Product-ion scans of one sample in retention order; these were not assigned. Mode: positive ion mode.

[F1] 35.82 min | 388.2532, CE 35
intermediate at m/z 372.257.
dominant at m/z 371.183.

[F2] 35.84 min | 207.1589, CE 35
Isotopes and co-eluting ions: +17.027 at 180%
minor at m/z 134.035, 163.145, 189.195.
dominant at m/z 133.160, 145.178, 151.187.

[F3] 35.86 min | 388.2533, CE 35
intermediate at m/z 372.253.
dominant at m/z 371.182.

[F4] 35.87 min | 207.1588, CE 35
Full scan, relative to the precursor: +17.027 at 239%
minor at m/z 101.114, 119.136, 146.144, 152.184, 188.872.
intermediate at m/z 89.059, 145.059.
dominant at m/z 133.051, 151.106.

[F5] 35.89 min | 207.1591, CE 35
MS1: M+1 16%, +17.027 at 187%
minor at m/z 101.006, 119.156, 134.179, 152.117, 163.197, 189.059.
intermediate at m/z 89.076, 145.043.
dominant at m/z 133.073, 151.093.

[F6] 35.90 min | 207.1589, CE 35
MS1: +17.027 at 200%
minor at m/z 107.145, 146.159, 152.151, 189.114.
intermediate at m/z 89.068.
dominant at m/z 133.092, 145.127, 151.133.

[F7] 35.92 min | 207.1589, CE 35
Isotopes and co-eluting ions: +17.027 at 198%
minor at m/z 119.099, 134.160, 163.121, 189.122.
intermediate at m/z 145.078.
dominant at m/z 133.117, 151.102.

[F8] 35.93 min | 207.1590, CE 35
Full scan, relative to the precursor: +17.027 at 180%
minor at m/z 101.065, 107.038, 119.089, 146.111, 152.157, 163.119, 189.144.
intermediate at m/z 145.112.
dominant at m/z 133.132, 151.131.

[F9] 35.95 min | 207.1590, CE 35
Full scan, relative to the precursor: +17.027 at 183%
minor at m/z 100.976, 134.096, 152.176, 189.166.
intermediate at m/z 89.099, 145.079.
dominant at m/z 133.169, 151.101.

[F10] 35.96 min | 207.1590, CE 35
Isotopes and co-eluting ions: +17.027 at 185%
minor at m/z 107.041, 119.091, 134.168, 152.195, 189.124.
intermediate at m/z 89.098, 145.120.
dominant at m/z 133.138, 151.083.

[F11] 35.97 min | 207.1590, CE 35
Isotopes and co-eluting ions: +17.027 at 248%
minor at m/z 101.060, 119.101, 146.166, 152.191, 163.115, 189.158.
intermediate at m/z 89.111.
dominant at m/z 133.104, 151.051.

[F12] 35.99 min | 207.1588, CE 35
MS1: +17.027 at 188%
minor at m/z 101.067, 134.161, 146.177, 152.141, 189.169.
dominant at m/z 133.128, 145.088, 151.101.

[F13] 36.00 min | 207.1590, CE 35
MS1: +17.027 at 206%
minor at m/z 101.119, 107.067, 119.158, 134.171, 146.071, 152.186, 189.157.
intermediate at m/z 145.104.
dominant at m/z 133.110, 151.131.

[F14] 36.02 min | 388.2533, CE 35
intermediate at m/z 372.258.
dominant at m/z 371.192.

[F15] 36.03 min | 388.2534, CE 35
intermediate at m/z 372.265.
dominant at m/z 371.231.

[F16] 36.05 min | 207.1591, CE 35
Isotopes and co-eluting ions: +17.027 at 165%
minor at m/z 146.152, 152.195, 163.138, 189.206.
intermediate at m/z 145.101.
dominant at m/z 151.120.

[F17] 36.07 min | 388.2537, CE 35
intermediate at m/z 372.195.
dominant at m/z 371.127.

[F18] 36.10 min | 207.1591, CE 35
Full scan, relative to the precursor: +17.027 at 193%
minor at m/z 101.133, 107.041, 152.136, 163.084, 189.162.
dominant at m/z 145.113, 151.074.

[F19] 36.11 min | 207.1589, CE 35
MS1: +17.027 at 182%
minor at m/z 100.998, 107.123, 134.166, 152.132, 163.174, 189.201.
intermediate at m/z 89.058, 145.076.
dominant at m/z 133.168, 151.042.

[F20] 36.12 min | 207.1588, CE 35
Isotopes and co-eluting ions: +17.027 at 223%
minor at m/z 101.133, 134.111, 152.149, 163.181, 189.036.
intermediate at m/z 89.096, 145.113.
dominant at m/z 133.090, 151.085.

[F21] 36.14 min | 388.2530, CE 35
intermediate at m/z 372.301.
dominant at m/z 371.204.

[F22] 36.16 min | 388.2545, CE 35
intermediate at m/z 372.288.
dominant at m/z 371.171.

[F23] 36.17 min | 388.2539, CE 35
intermediate at m/z 372.266.
dominant at m/z 371.160.

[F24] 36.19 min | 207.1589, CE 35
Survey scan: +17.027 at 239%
minor at m/z 101.120, 107.137, 152.062, 188.972.
intermediate at m/z 89.054, 145.078.
dominant at m/z 133.073, 151.095.

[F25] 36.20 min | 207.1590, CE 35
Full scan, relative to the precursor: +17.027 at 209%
minor at m/z 101.101, 134.114, 152.186, 189.052.
intermediate at m/z 89.125, 145.061.
dominant at m/z 133.157, 151.098.

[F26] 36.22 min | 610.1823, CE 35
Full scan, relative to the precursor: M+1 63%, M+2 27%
minor at m/z 221.157, 250.933, 267.997, 269.034, 281.994, 285.038, 298.684, 370.963, 372.004, 415.056, 489.143, 576.789, 591.215, 592.372, 593.381.
intermediate at m/z 267.042, 281.091, 356.092.
dominant at m/z 355.004.

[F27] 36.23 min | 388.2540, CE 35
intermediate at m/z 372.267.
dominant at m/z 371.153.

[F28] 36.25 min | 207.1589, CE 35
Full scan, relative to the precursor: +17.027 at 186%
minor at m/z 101.115, 119.087, 134.172, 163.139.
intermediate at m/z 89.098, 145.111.
dominant at m/z 133.098, 151.119.

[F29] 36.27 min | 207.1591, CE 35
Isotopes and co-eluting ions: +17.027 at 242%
minor at m/z 101.059, 107.088, 134.061, 146.172, 152.190, 189.148.
intermediate at m/z 145.049.
dominant at m/z 133.078, 151.113.

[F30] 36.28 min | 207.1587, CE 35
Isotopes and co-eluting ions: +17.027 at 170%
minor at m/z 101.099, 119.097, 134.168, 152.095, 163.143, 189.107.
intermediate at m/z 89.074, 145.118.
dominant at m/z 133.178, 151.084.

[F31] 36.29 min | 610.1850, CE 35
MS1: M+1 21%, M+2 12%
minor at m/z 221.036, 249.127, 250.999, 265.086, 268.132, 282.184, 284.925, 370.933, 371.946, 415.040, 488.831, 576.812, 591.283, 592.382.
intermediate at m/z 267.025, 281.157, 356.023.
dominant at m/z 355.047.

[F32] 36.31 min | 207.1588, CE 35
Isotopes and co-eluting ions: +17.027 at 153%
minor at m/z 101.136, 134.113, 146.190, 152.075, 163.154, 189.170.
intermediate at m/z 89.047, 145.190.
dominant at m/z 133.167, 151.039.

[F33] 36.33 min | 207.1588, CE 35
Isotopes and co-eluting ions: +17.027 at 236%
minor at m/z 101.007, 134.146, 146.169, 152.126, 189.003.
intermediate at m/z 89.053, 145.057.
dominant at m/z 133.168, 151.083.

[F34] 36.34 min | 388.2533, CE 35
intermediate at m/z 372.117.
dominant at m/z 371.161.

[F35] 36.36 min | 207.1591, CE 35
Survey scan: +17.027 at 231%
minor at m/z 101.119, 134.128, 146.171, 189.192.
intermediate at m/z 89.076, 145.073.
dominant at m/z 133.101, 151.108.

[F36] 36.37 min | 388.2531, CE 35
intermediate at m/z 372.286.
dominant at m/z 371.199.

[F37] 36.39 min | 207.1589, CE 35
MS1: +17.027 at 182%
minor at m/z 134.160, 146.175, 152.188, 163.148, 189.218.
intermediate at m/z 145.105.
dominant at m/z 133.161, 151.077.

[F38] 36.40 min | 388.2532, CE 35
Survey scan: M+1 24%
intermediate at m/z 372.277.
dominant at m/z 371.164.

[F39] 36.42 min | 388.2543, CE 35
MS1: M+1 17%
intermediate at m/z 372.274.
dominant at m/z 371.225.

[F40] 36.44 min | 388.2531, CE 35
intermediate at m/z 372.252.
dominant at m/z 371.179.

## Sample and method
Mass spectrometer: LTQ-FT (Thermo Fisher Scientific)
Run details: a blank or control run
Project: Lotus japonicus flower metabolite analysis
